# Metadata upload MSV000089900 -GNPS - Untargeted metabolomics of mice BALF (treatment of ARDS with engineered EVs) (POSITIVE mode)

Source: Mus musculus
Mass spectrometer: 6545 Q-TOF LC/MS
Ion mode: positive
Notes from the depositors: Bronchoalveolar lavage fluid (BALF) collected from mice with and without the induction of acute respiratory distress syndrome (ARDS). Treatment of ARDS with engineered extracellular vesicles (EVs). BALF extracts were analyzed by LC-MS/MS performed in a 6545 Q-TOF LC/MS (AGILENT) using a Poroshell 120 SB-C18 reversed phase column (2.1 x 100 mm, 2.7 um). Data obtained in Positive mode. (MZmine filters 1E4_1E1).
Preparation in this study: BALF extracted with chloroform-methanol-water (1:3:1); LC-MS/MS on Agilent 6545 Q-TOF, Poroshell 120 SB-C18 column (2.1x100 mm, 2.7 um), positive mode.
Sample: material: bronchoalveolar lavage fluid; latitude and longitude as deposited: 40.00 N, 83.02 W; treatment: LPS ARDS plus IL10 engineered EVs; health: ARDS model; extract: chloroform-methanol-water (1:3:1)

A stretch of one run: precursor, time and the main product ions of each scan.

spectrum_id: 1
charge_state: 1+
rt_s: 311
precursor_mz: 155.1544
x: [55.0530, 57.0336, 60.9841, 62.9813, 73.0748, 76.9982, 81.9631, 84.9602, 86.0946, 90.9040, 90.9784, 92.9001, 92.9921, 95.0086, 106.9523, 109.0242, 113.0572, 118.9198, 122.9249, 123.0030, 124.9633, 127.8666, 136.9304, 148.9906, 155.1535]
int: [17, 8, 3, 5, 72, 10, 3, 14, 4, 15, 19, 9, 4, 62, 5, 16, 5, 13, 10, 13, 17, 8, 29, 8, 100]

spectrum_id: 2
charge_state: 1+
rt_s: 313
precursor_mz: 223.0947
x: [55.0173, 76.9296, 105.9992, 110.9850, 119.0088, 124.0727, 125.0204, 128.9396, 136.9276, 136.9919, 149.0712, 151.0378, 152.0292, 156.9099, 158.9797, 164.1030, 165.0976, 175.2277, 186.9667, 203.8512, 205.0486, 206.0649, 206.1189, 223.0911]
int: [28, 3, 37, 18, 22, 15, 23, 9, 8, 23, 32, 15, 25, 29, 18, 8, 20, 6, 3, 22, 12, 11, 26, 100]

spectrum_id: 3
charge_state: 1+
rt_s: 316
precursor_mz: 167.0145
x: [58.9391, 68.9827, 72.0832, 84.9587, 85.9796, 86.9613, 88.9524, 88.9620, 98.9840, 98.9938, 102.9421, 106.9729, 108.0413, 110.9711, 119.0075, 120.9526, 121.9535, 122.0253, 134.8841, 134.9944, 137.0360, 139.0742, 141.9227, 148.9426, 148.9619, 148.9894, 149.0040, 149.0772]
int: [17, 17, 12, 36, 9, 7, 30, 22, 26, 16, 13, 9, 24, 19, 19, 100, 24, 14, 10, 10, 9, 8, 20, 13, 23, 10, 8, 36]

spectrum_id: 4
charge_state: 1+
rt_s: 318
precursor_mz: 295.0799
x: [77.0398, 81.0322, 96.0783, 145.0286, 163.0399, 182.9355, 192.1233, 196.9495, 197.0321, 204.0269, 212.9834, 213.0373, 214.9893, 215.0203, 216.9416, 219.8725, 231.0775, 231.9900, 233.8727, 240.8608, 252.1308, 258.9481, 267.1706, 277.0237, 277.0706, 278.0267, 280.1104, 295.0802]
int: [19, 54, 15, 9, 29, 26, 18, 15, 6, 33, 14, 10, 14, 10, 28, 5, 13, 9, 6, 30, 17, 20, 7, 8, 9, 11, 18, 100]

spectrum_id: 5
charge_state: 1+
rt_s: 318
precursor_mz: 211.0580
x: [70.0642, 84.9591, 112.9749, 123.0789, 129.0210, 139.0402, 147.0781, 148.0369, 150.1252, 150.9090, 151.0411, 152.0668, 153.9978, 165.0888, 172.9333, 174.9397, 192.9229, 193.1039, 211.0584]
int: [10, 100, 6, 6, 18, 6, 5, 18, 5, 7, 10, 10, 9, 15, 30, 8, 10, 10, 30]

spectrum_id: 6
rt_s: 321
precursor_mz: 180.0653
x: [130.0093, 144.0802, 145.9508, 148.0181, 148.9341, 152.9048, 162.0240, 162.9364, 163.0412, 163.9807, 180.0656]
int: [5, 1, 2, 4, 1, 4, 3, 5, 5, 5, 100]

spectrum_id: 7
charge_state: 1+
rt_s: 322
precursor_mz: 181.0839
x: [60.9883, 72.0793, 84.9602, 86.9493, 88.9546, 116.9985, 123.0411, 134.9405, 150.9600, 152.0722, 155.0014, 163.0849, 164.0406, 172.9946, 181.0801]
int: [16, 37, 100, 9, 13, 7, 35, 8, 13, 14, 12, 10, 11, 7, 26]

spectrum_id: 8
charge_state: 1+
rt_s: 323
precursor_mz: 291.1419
x: [81.9601, 84.9592, 115.0377, 126.9699, 138.0515, 152.9372, 160.9803, 161.0588, 172.9431, 174.0859, 175.9319, 183.0089, 195.0095, 203.1123, 209.0983, 214.9008, 217.0231, 226.9000, 238.8872, 243.9599, 255.0870, 259.1149, 272.8974, 272.9320, 274.1400, 281.9756, 284.7815, 291.1414]
int: [10, 7, 6, 12, 6, 19, 6, 6, 5, 10, 10, 10, 8, 4, 5, 4, 14, 4, 8, 7, 13, 100, 7, 6, 7, 13, 5, 84]

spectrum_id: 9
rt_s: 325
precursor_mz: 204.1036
x: [127.0412, 128.9687, 158.0289, 169.0549, 172.9354, 172.9877, 173.0065, 174.1245, 174.1534, 185.9870, 187.0000, 187.9984, 194.8958, 195.0461, 204.1019]
int: [2, 4, 2, 2, 4, 2, 13, 5, 1, 5, 8, 13, 6, 4, 100]

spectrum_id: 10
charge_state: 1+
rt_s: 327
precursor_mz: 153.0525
x: [63.0255, 88.9054, 88.9518, 102.9990, 104.9920, 105.0042, 108.0448, 111.0398, 120.9501, 122.9676]
int: [24, 7, 100, 18, 25, 8, 55, 20, 21, 58]

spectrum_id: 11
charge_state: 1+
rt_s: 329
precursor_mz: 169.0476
x: [96.9955, 103.0156, 107.0448, 108.9702, 108.9987, 118.9191, 119.0088, 123.0082, 123.0798, 133.0253, 136.9311, 139.0068, 150.9436, 151.0045, 151.1993]
int: [21, 11, 6, 9, 19, 42, 20, 5, 15, 19, 100, 8, 13, 30, 7]

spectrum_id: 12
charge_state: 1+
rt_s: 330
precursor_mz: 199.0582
x: [58.0639, 84.9614, 100.9707, 101.0788, 108.0429, 120.9493, 123.0119, 150.9622, 153.0352, 153.0943, 155.0531, 162.9478, 163.0805, 166.9551, 167.9898, 170.9772, 199.0612]
int: [16, 37, 42, 18, 19, 39, 22, 75, 47, 13, 89, 30, 20, 53, 5, 7, 100]

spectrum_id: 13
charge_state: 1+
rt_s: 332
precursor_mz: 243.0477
x: [81.9939, 84.9587, 98.9747, 100.1134, 105.0333, 109.0642, 111.0454, 124.9907, 134.9749, 150.9456, 157.0338, 161.0453, 161.9415, 166.9373, 167.0399, 172.9303, 178.9133, 183.9296, 192.9373, 197.0373, 197.0633, 206.8840, 206.9225, 210.9074, 210.9363, 210.9992, 240.9598, 243.0489]
int: [15, 100, 61, 17, 18, 23, 16, 33, 44, 22, 27, 13, 55, 27, 28, 30, 86, 31, 15, 26, 91, 33, 25, 20, 56, 37, 36, 54]

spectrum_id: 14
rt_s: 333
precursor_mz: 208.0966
x: [80.9487, 80.9620, 149.9771, 161.0909, 171.9424, 172.0325, 188.1965, 189.9926, 208.0958]
int: [5, 2, 8, 5, 4, 4, 1, 6, 100]

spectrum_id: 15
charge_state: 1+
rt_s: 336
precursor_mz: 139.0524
x: [56.9643, 66.9830, 68.9971, 71.0490, 74.9310, 78.9214, 82.9787, 90.9501, 95.0251, 95.0840, 98.9751, 100.9911, 107.0270, 108.9695, 117.0388, 119.0488, 120.9252, 120.9520, 121.0061, 139.0505]
int: [67, 5, 15, 18, 100, 5, 12, 6, 22, 4, 15, 66, 25, 6, 7, 10, 6, 5, 22, 8]

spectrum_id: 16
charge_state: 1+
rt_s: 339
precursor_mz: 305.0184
x: [122.9752, 150.9700, 155.0005, 169.0170, 197.0122, 198.9889, 215.0221, 246.0107, 287.1281]
int: [5, 20, 5, 17, 47, 7, 9, 4, 100]

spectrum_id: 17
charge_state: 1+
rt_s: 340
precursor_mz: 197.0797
x: [84.9561, 88.9546, 96.9953, 97.0725, 111.0554, 117.0274, 118.9205, 123.0408, 126.9837, 132.9941, 134.0591, 134.9445, 136.9349, 140.9675, 145.0165, 146.9597, 147.0246, 148.9644, 150.9659, 151.0074, 151.0853, 152.0722, 160.9142, 161.0195, 161.9135, 165.0414, 174.8794, 179.0816]
int: [33, 20, 25, 37, 100, 17, 33, 23, 22, 49, 16, 32, 55, 26, 32, 39, 57, 46, 36, 67, 44, 30, 52, 21, 75, 22, 85, 68]

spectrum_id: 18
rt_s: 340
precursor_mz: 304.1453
x: [81.0354, 124.9858, 130.1561, 197.0126, 213.1334, 219.0853, 244.0523, 259.0069, 259.0427, 259.1707, 268.8873, 269.0084, 269.8157, 269.8810, 269.9670, 271.8081, 272.8766, 272.9036, 273.0187, 278.1990, 278.8493, 286.8459, 286.9337, 287.0556, 288.0399, 294.9020, 300.0164, 304.1427]
int: [4, 1, 4, 1, 1, 5, 2, 3, 3, 1, 1, 4, 4, 2, 4, 2, 5, 5, 2, 1, 2, 3, 5, 1, 5, 5, 1, 100]

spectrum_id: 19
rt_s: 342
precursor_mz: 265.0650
x: [84.9594, 154.0797, 158.9686, 179.0769, 197.8956, 204.9990, 207.1188, 210.8925, 218.9796, 228.8420, 228.9396, 228.9721, 231.0328, 232.8283, 232.9140, 232.9648, 233.9763, 237.0277, 242.0304, 246.8845, 246.9083, 247.9433, 250.2213]
int: [55, 61, 16, 49, 100, 26, 28, 19, 26, 45, 39, 6, 10, 18, 56, 16, 10, 8, 22, 51, 70, 57, 13]

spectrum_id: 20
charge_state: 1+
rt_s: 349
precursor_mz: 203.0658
x: [56.0506, 56.9628, 74.9734, 80.9471, 82.9468, 84.9585, 95.0176, 97.9388, 107.0063, 111.0799, 113.0046, 115.0077, 116.9949, 122.9679, 123.0093, 124.9671, 134.9413, 136.9835, 138.9631, 152.9532, 152.9792, 159.0804, 166.9559, 166.9943, 167.0405, 170.8483, 170.9948, 175.1311]
int: [18, 10, 13, 43, 18, 69, 21, 20, 21, 10, 8, 31, 15, 31, 10, 8, 32, 81, 19, 31, 100, 12, 14, 90, 10, 9, 17, 19]

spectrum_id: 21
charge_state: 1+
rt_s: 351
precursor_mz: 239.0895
x: [83.0197, 122.0615, 122.0908, 125.0180, 138.0892, 150.9469, 160.9397, 162.9332, 163.0242, 168.0606, 168.9495, 187.0165, 188.9097, 221.1277, 237.0932, 239.0886]
int: [3, 28, 5, 26, 24, 7, 9, 15, 43, 2, 38, 13, 13, 46, 10, 100]

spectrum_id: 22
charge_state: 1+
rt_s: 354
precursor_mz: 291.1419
x: [84.9608, 126.9257, 163.0381, 178.1212, 194.0104, 220.8798, 225.0264, 245.9946, 259.1147, 291.1423]
int: [13, 6, 6, 7, 4, 6, 4, 6, 100, 42]

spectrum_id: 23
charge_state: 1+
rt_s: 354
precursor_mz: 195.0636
x: [69.0675, 70.0643, 84.9600, 135.9998, 142.9502, 148.9769, 151.0620, 158.8971, 162.9393, 162.9529, 167.1104, 189.0031, 195.0641]
int: [19, 31, 100, 22, 44, 25, 23, 31, 12, 25, 25, 18, 30]

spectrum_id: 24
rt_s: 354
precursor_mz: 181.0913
x: [68.9345, 84.9598, 93.0107, 116.9865, 121.0807, 134.9423, 135.0903, 139.0740, 149.0035, 152.9012, 153.0124, 157.9967, 162.9368, 163.0844, 165.0294]
int: [16, 100, 70, 75, 43, 32, 27, 31, 62, 12, 42, 94, 22, 78, 25]

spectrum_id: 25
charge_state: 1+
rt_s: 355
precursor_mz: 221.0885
x: [56.9653, 81.0313, 84.9604, 88.9481, 90.9753, 110.9742, 112.0605, 115.0521, 120.0804, 129.0181, 152.9022, 160.9621, 170.8800, 171.9950, 176.0828, 176.1062, 179.1550, 184.8284, 188.9091, 202.9152, 221.0877]
int: [5, 11, 100, 5, 8, 8, 23, 8, 7, 9, 18, 19, 13, 11, 15, 6, 7, 32, 9, 34, 39]

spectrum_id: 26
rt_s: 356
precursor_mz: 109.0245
x: [76.9270, 76.9971, 79.0117, 90.9788, 94.9389, 95.0072, 107.0075, 109.0255]
int: [23, 7, 9, 7, 2, 6, 7, 100]

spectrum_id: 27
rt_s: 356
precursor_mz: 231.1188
x: [84.9594, 87.0588, 87.0865, 117.0007, 125.0214, 132.1013, 135.0418, 171.0578, 180.9694, 185.0084, 192.2084, 194.8767, 198.9139, 198.9408, 198.9798, 199.9413, 212.9311, 212.9662, 213.0005, 213.0558, 213.1116, 216.0006, 222.0738, 231.1206]
int: [3, 11, 1, 4, 4, 3, 3, 3, 5, 3, 1, 2, 3, 14, 5, 6, 4, 7, 13, 5, 2, 4, 12, 100]

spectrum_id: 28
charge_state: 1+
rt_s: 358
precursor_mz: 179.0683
x: [57.0680, 58.9609, 61.0391, 73.0424, 74.9525, 81.0323, 84.9603, 100.9307, 102.0169, 116.9289, 118.9803, 121.1431, 123.0431, 125.9838, 129.0205, 131.0078, 133.0273, 147.0044, 147.0399, 151.0844, 160.9366, 160.9745]
int: [35, 25, 27, 8, 25, 11, 15, 37, 7, 13, 7, 6, 16, 17, 7, 100, 6, 22, 24, 31, 4, 14]

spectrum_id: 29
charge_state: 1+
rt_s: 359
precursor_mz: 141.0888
x: [55.0158, 60.9713, 64.9353, 68.9996, 76.9274, 79.0124, 81.0311, 84.9576, 90.9772, 94.9621, 108.9721, 109.0052, 109.0236, 109.0528, 122.9137, 122.9464, 122.9762, 122.9914]
int: [30, 32, 17, 41, 98, 9, 19, 100, 29, 40, 7, 32, 85, 13, 31, 57, 30, 26]

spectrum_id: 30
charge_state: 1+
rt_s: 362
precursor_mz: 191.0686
x: [74.9289, 81.0313, 82.9444, 84.9601, 97.9430, 110.9574, 114.9943, 117.9301, 120.0784, 123.9200, 126.1300, 126.9695, 127.0056, 128.9662, 133.0738, 136.9297, 137.0605, 146.9155, 146.9391, 148.0087, 151.9978, 154.9759, 155.0567, 163.0857, 172.9326, 172.9879, 191.0675]
int: [13, 24, 22, 100, 16, 26, 31, 9, 6, 16, 12, 9, 43, 18, 5, 8, 9, 21, 4, 9, 5, 21, 11, 19, 52, 5, 29]
